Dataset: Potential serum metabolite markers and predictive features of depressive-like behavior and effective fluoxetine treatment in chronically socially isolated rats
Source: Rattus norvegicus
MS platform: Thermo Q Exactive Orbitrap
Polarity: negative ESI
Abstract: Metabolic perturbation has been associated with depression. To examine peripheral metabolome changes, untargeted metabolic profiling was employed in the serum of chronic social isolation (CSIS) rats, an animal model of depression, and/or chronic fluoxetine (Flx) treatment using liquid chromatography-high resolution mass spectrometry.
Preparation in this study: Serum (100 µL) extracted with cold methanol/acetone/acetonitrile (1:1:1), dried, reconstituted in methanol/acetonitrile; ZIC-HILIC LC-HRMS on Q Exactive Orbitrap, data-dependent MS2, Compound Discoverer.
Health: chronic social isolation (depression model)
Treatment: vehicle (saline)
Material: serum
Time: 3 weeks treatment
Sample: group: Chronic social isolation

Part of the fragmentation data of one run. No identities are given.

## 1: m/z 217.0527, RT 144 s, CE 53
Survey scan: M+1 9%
Main peaks (15-100%):
115.0222 / 119.0516 / 187.0418 / 217.0534
Other peaks (0-15%):
71.0139 / 79.9577 / 85.0105 / 93.0354 / 99.9267 / 137.0625

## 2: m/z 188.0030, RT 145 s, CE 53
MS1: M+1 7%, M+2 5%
Main peaks (15-100%):
79.9576 / 107.0390 / 108.0469 / 188.0029
Other peaks (0-15%):
84.9856 / 116.0518

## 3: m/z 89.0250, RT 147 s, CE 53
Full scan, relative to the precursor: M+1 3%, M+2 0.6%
Main peaks (15-100%):
89.0251
Other peaks (0-15%):
71.0138 / 87.0094

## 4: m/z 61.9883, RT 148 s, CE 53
Main peaks (15-100%):
61.9883

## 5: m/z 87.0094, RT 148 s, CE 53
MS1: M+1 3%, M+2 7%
Main peaks (15-100%):
51.0223 / 60.6832 / 68.7621 / 78.6127 / 87.0093

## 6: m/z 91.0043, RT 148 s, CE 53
Main peaks (15-100%):
53.9954 / 60.9715 / 65.0878 / 67.9305 / 69.8907 / 73.9883 / 77.9653 / 78.0339 / 79.9213 / 85.9171

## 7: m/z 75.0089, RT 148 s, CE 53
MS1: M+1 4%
Main peaks (15-100%):
75.0089
Other peaks (0-15%):
50.3912 / 51.1609 / 52.9360 / 54.1208 / 55.2948 / 62.7405 / 64.7616 / 68.2937 / 69.4872

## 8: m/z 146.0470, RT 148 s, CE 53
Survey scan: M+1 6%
Main peaks (15-100%):
58.0297 / 89.0799 / 102.0573 / 146.0477

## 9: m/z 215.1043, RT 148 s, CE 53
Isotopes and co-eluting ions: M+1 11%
Main peaks (15-100%):
58.0295 / 99.8984 / 173.0942 / 215.1051
Other peaks (0-15%):
63.0138

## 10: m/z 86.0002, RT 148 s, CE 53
Main peaks (15-100%):
64.6468 / 72.4772 / 86.0002

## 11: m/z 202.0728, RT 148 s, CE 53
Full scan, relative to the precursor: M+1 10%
Main peaks (15-100%):
51.2391 / 66.5923 / 73.0295 / 102.0574 / 128.0372

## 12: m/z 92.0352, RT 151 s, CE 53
Main peaks (15-100%):
53.4516 / 55.5692 / 56.7979 / 62.9417 / 63.2544 / 92.0352

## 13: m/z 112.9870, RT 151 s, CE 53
Main peaks (15-100%):
56.2298 / 63.3957 / 68.1984 / 68.9958 / 91.9708 / 91.9761 / 105.4249

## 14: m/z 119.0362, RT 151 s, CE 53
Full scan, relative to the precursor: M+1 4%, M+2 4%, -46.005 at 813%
Main peaks (15-100%):
72.9933 / 75.0090 / 91.9724 / 91.9771 / 119.0361

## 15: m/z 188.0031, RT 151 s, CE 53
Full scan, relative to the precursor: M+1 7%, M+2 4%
Main peaks (15-100%):
66.0097 / 79.9577 / 91.9717 / 91.9777 / 100.9350 / 109.0309 / 109.0502 / 115.9224 / 136.1163

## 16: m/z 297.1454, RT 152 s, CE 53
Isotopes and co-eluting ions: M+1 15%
Main peaks (15-100%):
66.0349 / 91.9777 / 94.0744 / 96.0463 / 126.0575 / 255.1343 / 297.1476

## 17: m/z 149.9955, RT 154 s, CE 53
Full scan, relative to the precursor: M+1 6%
Main peaks (15-100%):
52.7246 / 53.8615 / 56.2786 / 67.5554 / 97.5577 / 106.0062 / 149.9959

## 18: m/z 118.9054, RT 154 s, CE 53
Main peaks (15-100%):
72.9933 / 75.0089 / 91.9766
Other peaks (0-15%):
91.9714

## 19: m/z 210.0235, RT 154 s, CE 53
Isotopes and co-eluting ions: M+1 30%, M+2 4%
Main peaks (15-100%):
79.9577 / 130.0674 / 210.0237
Other peaks (0-15%):
65.0421 / 80.9655 / 92.1165 / 140.9636 / 158.8704

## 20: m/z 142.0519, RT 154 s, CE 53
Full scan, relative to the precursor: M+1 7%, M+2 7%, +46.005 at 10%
Main peaks (15-100%):
52.8761 / 54.1156 / 64.6002 / 81.1398 / 98.0256 / 121.2493 / 123.3438 / 142.0524

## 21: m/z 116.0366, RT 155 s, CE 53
Main peaks (15-100%):
74.0249 / 76.8916 / 102.0130

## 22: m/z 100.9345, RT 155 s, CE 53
Main peaks (15-100%):
59.7328 / 74.8560 / 82.3681 / 85.2976

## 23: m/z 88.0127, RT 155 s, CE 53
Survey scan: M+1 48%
Main peaks (15-100%):
50.5320 / 51.4675 / 53.8637 / 54.0076 / 54.5572 / 55.5803 / 56.3228 / 79.7809

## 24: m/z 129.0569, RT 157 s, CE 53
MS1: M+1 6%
Main peaks (15-100%):
59.4690 / 59.9246 / 64.1588 / 70.9793 / 75.3888 / 84.9437

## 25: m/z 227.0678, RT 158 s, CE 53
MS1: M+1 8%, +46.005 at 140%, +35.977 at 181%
Main peaks (15-100%):
66.0350 / 85.0943 / 94.0309 / 139.0373 / 184.0624 / 227.0675

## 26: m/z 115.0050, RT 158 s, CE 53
Main peaks (15-100%):
51.7036 / 51.9215 / 57.9847 / 95.5026 / 104.3078

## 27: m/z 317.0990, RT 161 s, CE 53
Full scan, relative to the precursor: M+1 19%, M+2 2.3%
Main peaks (15-100%):
89.0248 / 91.9760 / 136.8826 / 250.1986 / 256.3132
Other peaks (0-15%):
52.9451

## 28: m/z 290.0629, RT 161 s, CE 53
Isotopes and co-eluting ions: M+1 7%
Main peaks (15-100%):
60.2891 / 68.6725 / 135.9479 / 159.1749 / 199.2626

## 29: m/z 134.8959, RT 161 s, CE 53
Main peaks (15-100%):
91.9737 / 99.9268 / 134.8959

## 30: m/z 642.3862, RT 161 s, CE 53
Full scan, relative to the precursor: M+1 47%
Main peaks (15-100%):
61.9883 / 91.9749 / 579.3903
Other peaks (0-15%):
87.0216 / 106.9861 / 120.0230 / 289.3349 / 403.3580 / 460.6513
